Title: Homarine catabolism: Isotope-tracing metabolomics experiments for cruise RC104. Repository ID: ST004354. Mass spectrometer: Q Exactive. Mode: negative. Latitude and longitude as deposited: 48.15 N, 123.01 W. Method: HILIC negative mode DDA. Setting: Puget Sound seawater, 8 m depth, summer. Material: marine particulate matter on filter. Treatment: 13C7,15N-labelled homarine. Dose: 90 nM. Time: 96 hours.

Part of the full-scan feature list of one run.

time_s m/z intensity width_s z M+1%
1161 107.0367 2.0e4 9 - -
1161 106.0478 1.5e4 19 - -
1162 131.0351 1.0e5 25 - -
1162 133.0395 3.7e4 40 - -
1162 127.0500 3.4e4 36 - -
1162 204.0882 1.9e4 26 - -
1162 153.0294 1.5e4 11 - -
1164 221.1539 1.5e4 14 - -
1164 340.9161 1.4e4 69 - -
1165 103.9976 1.5e4 32 - -
1166 211.2785 4.8e4 32 - -
1167 61.1150 9.7e4 14 - -
1167 61.0163 9.3e4 7 - -
1167 211.9116 4.1e4 9 - -
1167 116.9582 2.1e4 17 - -
1168 61.0170 7.0e4 6 - -
1168 193.9723 3.1e4 24 - -
1168 131.0814 3.0e4 34 - -
1168 212.2380 1.5e4 32 - -
1168 117.0908 1.5e4 24 - -
1168 250.9627 1.4e4 20 - -
1168 212.0257 1.4e4 44 - -
1170 141.0002 6.1e4 36 - -
1170 61.9980 2.6e4 38 - -
1171 61.0255 1.9e4 24 - -
1172 160.9532 1.7e4 71 - -
1172 235.1208 1.6e4 36 - -
1173 245.9134 1.8e4 35 - -
1175 79.0288 1.6e4 4 - -
1176 61.0020 2.1e4 19 - -
1178 158.0072 8.2e4 109 - -
1178 121.0282 3.2e4 16 - -
1178 203.9282 1.3e4 45 - -
1179 131.0351 8.6e4 5 - -
1179 61.1154 2.1e4 10 - -
1179 105.9346 2.1e4 55 - -
1179 157.0107 1.6e4 15 - -
1181 121.0281 3.6e4 8 - -
1181 61.0259 1.7e4 14 - -
1181 251.9206 1.6e4 10 - -
1181 220.9439 1.6e4 11 - -
1181 264.4118 1.5e4 44 - -
1182 208.9491 3.4e4 13 - -
1182 242.4232 1.5e4 30 - -
1183 300.9236 1.6e4 149 - -
1185 61.1149 8.3e4 16 - -
1185 211.2786 3.9e4 12 - -
1185 156.0404 1.7e4 27 - -
1186 99.0186 8.3e4 117 - -
1186 266.9198 1.4e4 8 - -
1188 61.0184 5.2e4 6 - -
1188 107.0367 2.7e4 8 - -
1188 265.9095 1.8e4 13 - -
1188 274.9087 1.8e4 21 - -
1188 137.0538 1.7e4 71 - -
1188 166.9514 1.7e4 17 - -
1188 96.0441 1.4e4 31 - -
1189 61.0163 6.3e4 15 - -
1193 212.1321 2.9e4 10 - -
1193 203.9281 1.4e4 9 - -
1194 257.9470 1.9e4 237 - -
1194 212.2379 1.6e4 9 - -
1194 271.9005 1.4e4 15 - -
1194 251.4221 1.4e4 8 - -
1195 211.9118 3.3e4 20 - -
1195 184.0620 3.0e4 17 - -
1195 212.2360 2.9e4 17 - -
1195 141.0657 2.0e4 22 - -
1195 76.9967 1.6e4 30 - -
1197 66.0084 9.1e4 14 - -
1197 180.0769 2.0e4 9 - -
1197 61.0257 1.8e4 40 - -
1197 85.0393 1.7e4 21 - -
1198 211.2786 4.1e4 15 - -
1198 102.9874 1.7e4 68 - -
1199 176.0568 2.2e4 24 - -
1199 129.0293 2.1e4 11 - -
1199 232.0833 1.5e4 34 - -
1199 168.0768 1.4e4 66 - -
1199 72.9918 1.4e4 11 - -
1199 121.0587 1.4e4 20 - -
1201 90.0084 1.0e5 11 - -
1201 138.0661 8.2e4 30 - -
1201 160.0505 6.6e4 17 - -
1201 116.0241 5.9e4 15 - -
1201 108.0554 5.1e4 26 - -
1201 187.0616 5.1e4 17 - -
1201 202.0726 4.8e4 15 - -
1201 127.0500 4.2e4 14 - -
1201 190.0725 3.9e4 26 - -
1201 121.0282 3.3e4 23 - -
1201 178.0612 3.3e4 18 - -
1201 162.0774 2.9e4 7 - -
1201 161.0822 2.8e4 9 - -
1201 174.0775 2.5e4 17 - -
1201 196.0621 2.3e4 24 - -
1201 158.0349 2.3e4 9 - -
1201 183.0667 2.3e4 56 - -
1201 141.0293 2.3e4 17 - -
1201 217.0723 2.1e4 19 - -
1201 159.0301 2.1e4 11 - -
1201 97.0030 2.1e4 20 - -
1201 149.0539 2.0e4 30 - -
1201 117.0445 1.9e4 20 - -
1201 93.0444 1.8e4 21 - -
1201 190.0613 1.8e4 31 - -
1201 148.0617 1.8e4 19 - -
1201 230.1041 1.7e4 22 - -
1201 143.0351 1.7e4 25 - -
1201 172.0506 1.7e4 18 - -
1201 226.0727 1.6e4 13 - -
1201 170.0462 1.6e4 17 - -
1201 207.0882 1.4e4 27 - -
1201 225.0886 1.4e4 45 - -
1201 182.0562 1.3e4 31 - -
1202 61.0176 4.4e4 9 - -
1202 94.0033 3.4e4 45 - -
1202 228.0883 2.8e4 13 - -
1202 176.0455 2.1e4 20 - -
1202 210.0777 2.0e4 15 - -
1202 115.0289 1.8e4 66 - -
1202 203.0568 1.8e4 61 - -
1202 106.0478 1.6e4 37 - -
1202 153.0294 1.6e4 20 - -
1202 172.0699 1.4e4 13 - -
1203 61.0361 4.2e4 39 - -
1203 109.0029 1.4e4 11 - -
1204 208.9491 3.7e4 35 - -
1206 71.0125 1.9e4 46 - -
1206 199.0619 1.8e4 52 - -
1206 274.9444 1.7e4 38 - -
1206 72.0077 1.3e4 46 - -
1207 193.0722 2.8e4 13 - -
1208 98.9655 1.1e5 49 - -
1208 136.9782 1.7e4 63 - -
1208 131.0431 1.3e4 6 - -
1211 61.0169 5.9e4 11 - -
1211 235.1208 1.4e4 17 - -
1212 61.0359 3.6e4 6 - -
1212 242.4232 1.6e4 10 - -
1212 293.1756 1.5e4 19 - -
1213 212.0184 3.1e4 20 - -
1213 262.9116 1.8e4 5 - -
1213 157.0102 1.4e4 9 - -
1215 121.0031 2.1e4 22 - -
1215 474.0350 1.9e4 23 - -
1215 290.9220 1.6e4 72 - -
1215 254.9125 1.6e4 27 - -
1216 61.0182 5.5e4 7 - -
1216 200.0933 2.8e4 8 - -
1216 200.0569 2.4e4 72 - -
1216 94.0397 2.0e4 26 - -
1216 79.0288 1.7e4 38 - -
1216 112.0503 1.7e4 22 - -
1216 72.9918 1.6e4 8 - -
1216 230.1041 1.4e4 17 - -
1216 274.9088 1.3e4 28 - -
1218 121.9541 1.8e4 18 - -
1218 297.8963 1.7e4 7 - -
1218 194.9692 1.4e4 24 - -
1218 230.9541 1.3e4 53 - -
1219 263.9114 2.9e4 24 - -
1219 316.9010 1.6e4 75 - -
1220 121.0282 3.4e4 17 - -
1221 157.0104 1.8e4 14 - -
1221 203.9278 1.6e4 16 - -
1221 117.0908 1.4e4 26 - -
1221 61.0047 1.4e4 11 - -
1222 61.1150 7.6e4 10 - -
1222 211.2789 3.6e4 14 - -
1222 212.0165 3.1e4 18 - -
1223 242.4231 1.8e4 18 - -
1223 243.0994 1.6e4 65 - -
1223 155.0353 1.5e4 17 - -
1223 199.1695 1.5e4 55 - -
1225 114.9850 1.7e4 152 - -
1227 136.9388 1.1e5 5 - -
1227 194.9298 1.5e4 24 - -
1227 105.9346 1.4e4 52 - -
1229 147.0552 1.8e4 12 - -
1229 164.0648 1.7e4 13 - -
1229 187.9299 1.5e4 18 - -
1230 141.0002 6.2e4 54 - -
1230 92.9660 2.0e4 26 - -
1230 158.0349 1.6e4 25 - -
1230 215.0821 1.5e4 22 - -
1230 241.0838 1.5e4 5 - -
1230 109.0030 1.4e4 34 - -
1232 217.0723 1.7e4 24 - -
1232 82.0478 1.5e4 15 - -
1232 215.0674 1.5e4 12 - -
1233 150.9583 4.5e4 210 - -
1233 167.0564 2.0e4 14 - -
1233 156.9384 1.8e4 98 - -
1233 143.0351 1.7e4 9 - -
1233 85.0030 1.5e4 12 - -
1233 126.0184 1.5e4 25 - -
1233 156.0404 1.4e4 13 - -
1233 232.0832 1.4e4 19 - -
1233 195.9466 1.3e4 7 - -
